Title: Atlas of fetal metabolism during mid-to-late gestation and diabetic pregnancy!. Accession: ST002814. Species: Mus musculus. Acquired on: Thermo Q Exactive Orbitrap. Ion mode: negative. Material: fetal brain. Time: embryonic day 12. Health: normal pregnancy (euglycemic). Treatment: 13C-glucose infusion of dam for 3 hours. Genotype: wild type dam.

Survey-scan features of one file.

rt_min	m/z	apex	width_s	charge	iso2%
10.61	553.917	3.5e4	14	-	-
10.61	200.992	3.2e4	17	-	-
10.61	447.031	3.0e4	24	-	-
10.61	505.456	2.6e4	14	-	-
10.61	624.885	2.4e4	27	-	-
10.61	564.908	2.3e4	14	-	-
10.61	230.962	1.6e4	14	-	-
10.61	260.859	1.5e4	24	-	-
10.61	773.192	1.3e4	20	-	-
10.61	618.879	1.2e4	17	-	-
10.67	507.937	1.9e5	24	1	-
10.67	493.943	1.8e5	17	2	-
10.67	253.466	1.2e5	24	2	-
10.67	509.944	1.1e5	24	1	12
10.67	252.959	1.1e5	20	-	-
10.67	265.466	8.2e4	20	2	-
10.67	290.966	8.0e4	20	1	-
10.67	111.018	7.8e4	34	-	-
10.67	520.904	7.7e4	24	1	-
10.67	191.025	7.0e4	41	-	-
10.67	254.469	7.0e4	24	2	-
10.67	522.938	6.7e4	20	1	-
10.67	240.975	5.9e4	24	-	-
10.67	273.463	5.8e4	20	2	-
10.67	158.923	5.3e4	27	-	-
10.67	445.025	4.4e4	24	1	-
10.67	323.027	4.3e4	24	-	-
10.67	392.901	3.8e4	24	-	-
10.67	406.003	3.8e4	17	1	-
10.67	408.009	2.4e4	20	-	-
10.67	547.933	2.2e4	20	-	-
10.67	515.921	2.2e4	17	-	-
10.67	548.891	2.1e4	20	-	-
10.67	747.415	1.9e4	13	-	-
10.67	501.932	1.6e4	14	-	-
10.67	463.996	1.6e4	20	-	-
10.67	125.034	1.0e4	20	-	-
10.73	212.987	2.2e5	20	1	22
10.73	112.010	2.1e5	30	-	-
10.73	191.009	2.0e5	34	1	17
10.73	191.047	1.9e5	31	1	21
10.73	176.018	1.7e5	20	-	-
10.73	85.028	1.5e5	24	-	-
10.73	131.024	1.2e5	20	-	-
10.73	190.991	1.1e5	45	-	-
10.73	526.908	1.1e5	27	1	16
10.73	293.996	7.7e4	30	1	86
10.73	191.030	7.0e4	34	-	-
10.73	177.021	5.5e4	20	-	-
10.73	191.001	4.9e4	31	-	-
10.73	192.012	4.3e4	31	-	-
10.73	86.031	4.0e4	20	-	-
10.73	114.017	3.9e4	27	-	-
10.73	191.004	3.7e4	31	-	-
10.73	191.036	3.3e4	31	-	-
10.73	696.952	3.3e4	13	1	-
10.73	136.013	3.1e4	20	-	-
10.73	607.076	2.5e4	17	-	-
10.73	360.022	2.5e4	13	-	-
10.73	473.471	2.2e4	14	-	-
10.73	260.965	2.1e4	14	-	-
10.73	215.007	2.1e4	41	-	-
10.73	303.457	2.1e4	20	-	-
10.73	358.958	2.0e4	17	-	-
10.73	988.896	1.7e4	13	-	-
10.73	251.164	9.7e3	107	-	-
10.78	230.998	1.9e5	23	1	25
10.78	87.007	1.3e5	34	-	-
10.78	366.024	1.2e5	17	1	-
10.78	113.014	1.1e5	30	-	-
10.78	213.000	9.2e4	41	-	-
10.78	372.969	7.7e4	23	1	26
10.78	604.067	5.6e4	20	1	45
10.78	217.014	4.8e4	23	-	-
10.78	192.030	4.6e4	24	-	-
10.78	88.010	3.4e4	23	-	-
10.78	252.980	3.3e4	34	-	-
10.78	182.508	2.8e4	17	-	-
10.78	372.044	2.7e4	17	-	-
10.78	310.965	2.4e4	27	-	-
10.78	369.034	2.4e4	17	-	-
10.78	371.972	2.3e4	37	-	-
10.78	126.987	2.2e4	20	-	-
10.78	246.976	2.2e4	24	-	-
10.78	610.086	2.0e4	14	-	-
10.78	542.886	1.8e4	30	-	-
10.78	220.503	1.7e4	17	-	-
10.78	157.060	1.5e4	474	-	-
10.78	228.974	1.2e4	13	-	-
10.84	262.055	9.1e4	20	-	-
10.84	191.054	6.8e4	17	-	-
10.84	300.949	3.1e4	24	-	-
10.84	234.982	2.9e4	45	-	-
10.84	214.003	2.4e4	38	-	-
10.84	354.041	2.1e4	20	-	-
10.84	308.977	1.5e4	24	-	-
10.84	297.242	9.4e3	34	-	-
10.89	190.988	1.5e5	16	1	23
10.89	190.949	8.8e4	13	1	-
10.89	182.936	6.5e4	69	-	-
10.89	94.991	5.7e4	53	-	-
10.89	493.450	5.1e4	13	-	-
10.89	209.008	4.3e4	20	-	-
10.89	213.992	3.1e4	17	-	-
10.89	184.932	2.1e4	50	-	-
10.89	190.995	2.0e4	51	-	-
10.89	170.494	1.9e4	23	-	-
10.89	154.964	1.8e4	17	-	-
10.89	228.203	1.2e4	97	-	-
10.95	345.007	1.5e5	31	-	-
10.95	341.997	1.3e5	31	1	22
10.95	175.023	1.0e5	23	-	-
10.95	260.474	1.0e5	24	2	-
10.95	402.009	9.8e4	24	1	-
10.95	252.467	6.2e4	24	-	-
10.95	168.989	5.9e4	31	2	-
10.95	205.033	3.4e4	27	-	-
10.95	504.441	3.1e4	20	-	-
10.95	310.977	2.6e4	37	-	-
10.95	171.999	2.4e4	27	-	-
10.95	244.045	1.9e4	17	-	-
10.95	169.992	1.6e4	27	-	-
10.95	128.070	1.5e4	93	-	-
10.95	185.026	1.4e4	76	-	-
10.95	363.979	1.3e4	27	-	-
10.95	139.997	1.3e4	13	-	-
10.95	537.931	1.2e4	14	-	-
10.95	143.011	9.4e3	103	-	-
11.00	264.974	1.3e5	27	2	-
11.00	183.003	8.3e4	20	-	-
11.00	139.013	8.2e4	20	-	-
11.00	525.923	5.1e4	27	1	-
11.00	360.969	5.1e4	55	1	18
11.00	521.954	3.9e4	24	1	-
11.00	300.456	3.7e4	31	-	-
11.00	272.971	3.0e4	24	-	-
11.00	492.959	2.5e4	17	-	-
11.00	579.951	2.4e4	20	-	-
11.00	486.991	2.4e4	20	-	-
11.00	249.144	1.8e4	17	-	-
11.00	126.029	1.6e4	324	-	-
11.00	182.944	1.6e4	30	-	-
11.00	601.932	1.5e4	24	-	-
11.00	366.989	1.4e4	31	-	-
11.00	110.034	1.1e4	27	-	-
11.00	105.018	1.0e4	48	-	-
11.00	124.039	9.7e3	24	-	-
11.06	286.067	7.3e4	17	-	-
11.06	402.054	6.4e4	17	-	-
11.06	193.055	2.0e4	24	-	-
11.06	130.031	2.0e4	17	-	-
11.06	601.920	1.7e4	20	-	-
11.06	261.071	1.3e4	14	-	-
11.06	299.462	9.4e3	17	-	-
11.12	304.059	1.4e5	21	1	-
11.12	326.059	5.5e4	21	-	-
11.12	189.123	2.5e4	21	-	-
11.12	348.040	1.8e4	14	-	-
11.12	623.899	1.3e4	28	-	-
11.12	254.912	1.2e4	80	-	-
11.12	382.951	1.1e4	41	-	-
11.17	94.991	6.3e4	17	-	-
11.17	248.022	2.3e4	31	-	-
11.17	368.997	2.1e4	25	-	-
11.24	117.018	1.5e5	24	1	-
11.24	422.085	1.0e5	21	1	-
11.24	131.081	9.1e4	28	-	-
11.24	116.981	6.4e4	24	-	-
11.24	464.095	4.8e4	17	1	24
11.24	161.007	4.4e4	21	-	-
11.24	467.106	3.0e4	14	-	-
11.24	251.040	1.7e4	24	-	-
11.24	198.014	1.4e4	14	-	-
11.24	260.891	1.3e4	73	-	-
11.24	130.040	1.0e4	83	-	-
11.29	247.962	8.6e4	17	-	-
11.29	182.988	5.2e4	60	-	-
11.29	386.032	3.4e4	24	-	-
11.29	149.985	3.3e4	17	-	-
11.29	336.056	2.8e4	21	-	-
11.29	99.007	1.3e4	83	-	-
11.29	189.072	1.2e4	21	-	-
11.29	184.892	1.2e4	45	-	-
11.29	220.898	9.4e3	35	-	-
11.29	185.044	9.2e3	42	-	-
11.29	125.023	9.0e3	35	-	-
11.35	216.927	3.3e4	90	-	-
11.35	161.892	2.6e4	28	-	-
11.35	197.008	2.0e4	17	-	-
11.35	238.909	1.5e4	90	-	-
11.35	235.870	1.1e4	18	-	-
11.41	238.869	2.0e5	24	-	-
11.41	237.870	2.0e5	24	-	-
11.41	234.871	1.9e5	24	-	-
11.41	236.869	1.2e5	21	-	-
11.41	239.870	1.2e5	24	-	-
11.41	242.871	1.1e5	24	-	-
11.41	162.892	7.6e4	24	-	-
11.41	160.891	4.7e4	24	-	-
11.41	156.893	4.5e4	24	-	-
11.41	159.892	4.4e4	24	-	-
11.41	176.940	3.8e4	77	-	-
11.41	164.894	3.1e4	28	-	-
11.41	318.846	2.8e4	21	-	-
11.41	158.891	2.8e4	24	-	-
11.41	191.049	2.3e4	35	-	-
11.41	316.846	1.9e4	17	-	-
11.41	241.869	1.5e4	24	-	-
11.41	315.847	1.5e4	14	-	-
11.41	163.997	1.1e4	42	-	-
11.41	198.916	9.7e3	66	-	-
11.46	147.028	1.3e5	31	-	-
11.46	302.050	2.7e4	17	-	-
11.46	182.939	1.7e4	21	-	-
11.46	184.936	1.2e4	52	-	-
11.46	414.885	1.1e4	25	-	-
11.52	174.945	5.4e4	97	-	-
11.52	156.003	3.5e4	17	-	-
11.52	180.951	2.1e4	152	-	-
11.58	218.029	1.5e5	18	-	-
11.58	585.044	1.3e5	21	1	-
11.58	582.034	9.8e4	21	1	-
11.58	601.007	6.8e4	21	1	-
11.58	584.040	4.7e4	18	-	-
11.58	219.032	4.2e4	14	-	-
11.58	220.036	3.9e4	18	-	-
11.58	622.989	2.6e4	18	-	-
11.58	187.119	2.3e4	28	-	-
11.58	174.039	2.2e4	31	-	-
11.58	113.023	2.1e4	229	-	-
11.58	252.923	1.6e4	70	-	-
11.58	210.003	1.5e4	35	-	-
11.58	290.966	1.0e4	14	-	-
11.64	289.008	4.8e4	21	-	-
11.64	546.959	3.2e4	28	-	-
11.64	497.063	2.4e4	14	-	-
11.64	166.013	1.9e4	25	-	-
11.64	269.247	1.0e4	73	-	-
11.70	271.471	1.6e5	28	2	-
11.70	233.029	8.2e4	17	-	-
11.70	524.990	4.5e4	24	1	-
11.70	145.012	3.2e4	21	-	-
11.70	235.036	3.0e4	17	-	-
11.70	236.039	2.9e4	17	-	-
11.70	526.997	2.8e4	28	-	-
11.70	559.926	2.3e4	24	-	-
11.70	548.966	2.1e4	28	-	-
11.70	532.965	1.6e4	14	-	-
11.70	403.556	1.4e4	17	-	-
11.70	581.908	1.4e4	24	-	-
11.70	279.071	1.3e4	21	-	-
11.70	443.018	1.2e4	28	-	-
11.70	362.049	1.2e4	21	-	-
11.70	272.976	9.4e3	21	-	-
11.70	220.503	9.0e3	24	-	-
11.76	565.929	6.2e4	31	1	18
11.76	196.893	4.6e4	39	-	-
11.76	159.112	4.1e4	28	-	-
11.76	234.032	2.9e4	17	-	-
11.76	641.925	1.8e4	35	-	-
11.76	272.470	1.6e4	24	-	-
11.76	663.908	1.5e4	35	-	-
11.76	123.945	1.5e4	80	-	-
11.76	274.871	1.2e4	21	-	-
11.81	94.991	7.5e4	38	-	-
11.81	171.028	6.8e4	25	-	-
11.81	173.035	4.3e4	25	-	-
11.81	172.031	2.2e4	21	-	-
11.81	587.912	1.5e4	28	-	-
11.81	273.890	1.5e4	49	-	-
11.88	140.981	3.1e4	18	-	-
11.88	127.038	1.9e4	31	-	-
11.88	307.994	1.4e4	73	-	-
11.93	144.914	2.0e4	55	-	-
11.93	204.004	1.1e4	18	-	-
11.99	143.914	2.0e5	59	-	-
11.99	136.960	3.7e4	90	-	-
11.99	204.912	3.3e4	73	-	-
11.99	216.852	2.6e4	35	-	-
11.99	268.070	2.5e4	73	-	-
11.99	485.196	2.1e4	24	-	-
11.99	204.013	1.9e4	14	-	-
11.99	187.904	1.9e4	62	-	-
11.99	184.951	1.7e4	39	-	-
11.99	134.893	1.7e4	67	-	-
11.99	116.931	1.7e4	31	-	-
11.99	116.930	1.4e4	38	-	-
11.99	195.912	1.3e4	35	-	-
11.99	280.903	1.2e4	21	-	-
11.99	167.943	1.1e4	70	-	-
11.99	106.942	1.0e4	52	-	-
12.05	272.882	2.1e5	41	-	-
12.05	323.144	1.5e5	28	1	-
12.05	114.932	1.1e5	45	-	-
12.05	184.966	7.4e4	103	-	-
12.05	118.925	6.5e4	41	-	-
12.05	273.882	4.3e4	41	-	-
12.05	222.914	4.0e4	70	-	-
12.05	136.948	3.6e4	90	-	-
12.05	99.924	3.2e4	52	-	-
12.05	206.948	3.0e4	80	-	-
12.05	316.888	2.5e4	71	-	-
12.05	345.126	2.5e4	28	-	-
12.05	192.918	2.5e4	83	-	-
12.05	138.909	2.0e4	41	-	-
12.05	350.859	2.0e4	48	-	-
12.05	134.971	1.4e4	73	-	-
12.05	148.960	1.4e4	67	-	-
12.05	132.983	1.4e4	66	-	-
12.05	162.959	1.3e4	35	-	-
12.05	314.885	1.3e4	32	-	-
12.05	240.888	1.2e4	59	-	-
12.05	200.941	1.2e4	56	-	-
12.05	189.957	1.1e4	21	-	-
12.05	141.919	1.1e4	42	-	-
12.05	134.984	1.0e4	24	-	-
12.05	172.975	9.9e3	18	-	-
12.05	242.912	9.4e3	21	-	-
12.11	140.964	8.8e4	76	1	14
12.11	188.938	8.6e4	73	-	-
12.11	192.910	8.3e4	45	-	-
12.11	156.941	7.9e4	80	-	-
12.11	158.942	7.1e4	83	-	-
12.11	196.902	5.9e4	48	-	-
12.11	180.956	5.1e4	66	-	-
12.11	224.914	4.5e4	77	-	-
12.11	228.930	4.2e4	70	-	-
12.11	290.892	3.0e4	38	-	-
12.11	246.928	2.9e4	35	-	-
12.11	152.925	2.4e4	117	-	-
12.11	254.918	2.3e4	45	-	-
12.11	290.028	2.2e4	73	-	-
12.11	298.912	2.1e4	41	-	-
12.11	196.927	2.0e4	83	-	-
12.11	116.940	2.0e4	28	-	-
12.11	156.919	1.8e4	35	-	-
12.11	116.922	1.8e4	38	-	-
12.11	264.907	1.8e4	42	-	-
12.11	194.951	1.7e4	63	-	-
12.11	274.879	1.6e4	38	-	-
12.11	174.916	1.6e4	77	-	-
12.11	258.890	1.4e4	67	-	-
12.11	244.904	1.3e4	63	-	-
12.11	294.902	1.3e4	56	-	-
12.11	184.936	1.2e4	28	-	-
12.11	290.015	1.1e4	56	-	-
12.11	312.901	1.1e4	28	-	-
12.11	270.887	1.0e4	31	-	-
12.11	194.897	1.0e4	28	-	-
12.11	206.936	9.5e3	14	-	-
12.17	182.956	6.1e4	160	-	-
12.17	140.976	5.5e4	80	-	-
12.17	250.946	3.8e4	73	-	-
12.17	328.923	2.7e4	41	-	-
12.17	286.012	2.6e4	83	-	-
12.17	312.010	1.9e4	63	-	-
12.17	272.017	1.9e4	73	-	-
12.17	116.923	1.6e4	24	-	-
12.17	215.046	1.5e4	76	-	-
12.17	171.958	1.2e4	63	-	-
12.17	253.085	1.0e4	90	-	-
12.22	122.966	1.2e5	87	-	-
12.22	94.991	9.1e4	24	-	-
12.22	206.045	7.0e4	93	-	-
12.22	250.035	6.0e4	90	-	-
12.22	210.003	5.7e4	20	-	-
12.22	112.002	3.4e4	24	-	-
12.22	258.920	2.5e4	150	-	-
12.22	235.952	2.5e4	34	-	-
12.22	220.935	2.4e4	41	-	-
12.22	158.974	1.6e4	67	-	-
12.28	173.956	3.3e4	31	-	-
12.28	183.987	2.6e4	20	-	-
12.28	174.953	2.0e4	28	-	-
12.28	351.008	1.6e4	13	-	-
12.28	116.942	1.5e4	24	-	-
12.28	176.894	1.3e4	35	-	-
12.34	319.062	1.5e5	13	-	-
12.34	265.056	1.5e5	17	-	-
12.34	313.184	1.2e5	17	-	-
12.34	203.087	1.1e5	36	-	-
12.34	287.037	4.8e4	13	-	-
12.34	251.061	4.5e4	17	-	-
12.34	154.945	4.5e4	31	-	-
12.34	291.054	4.4e4	17	-	-
12.34	243.080	4.2e4	17	-	-
12.34	285.037	3.8e4	17	-	-
12.34	118.049	3.8e4	20	-	-
12.34	265.044	3.0e4	20	-	-
12.34	309.051	2.9e4	17	-	-
12.34	334.140	2.7e4	13	-	-
12.34	269.059	2.4e4	26	-	-
12.34	170.100	2.3e4	24	-	-
12.34	182.946	2.0e4	61	-	-
12.34	182.998	1.6e4	27	-	-
12.34	328.015	1.5e4	35	-	-
12.34	281.021	1.4e4	13	-	-
12.34	164.033	1.0e4	27	-	-
12.39	209.007	1.9e5	20	-	-
12.39	185.089	1.8e5	20	-	-
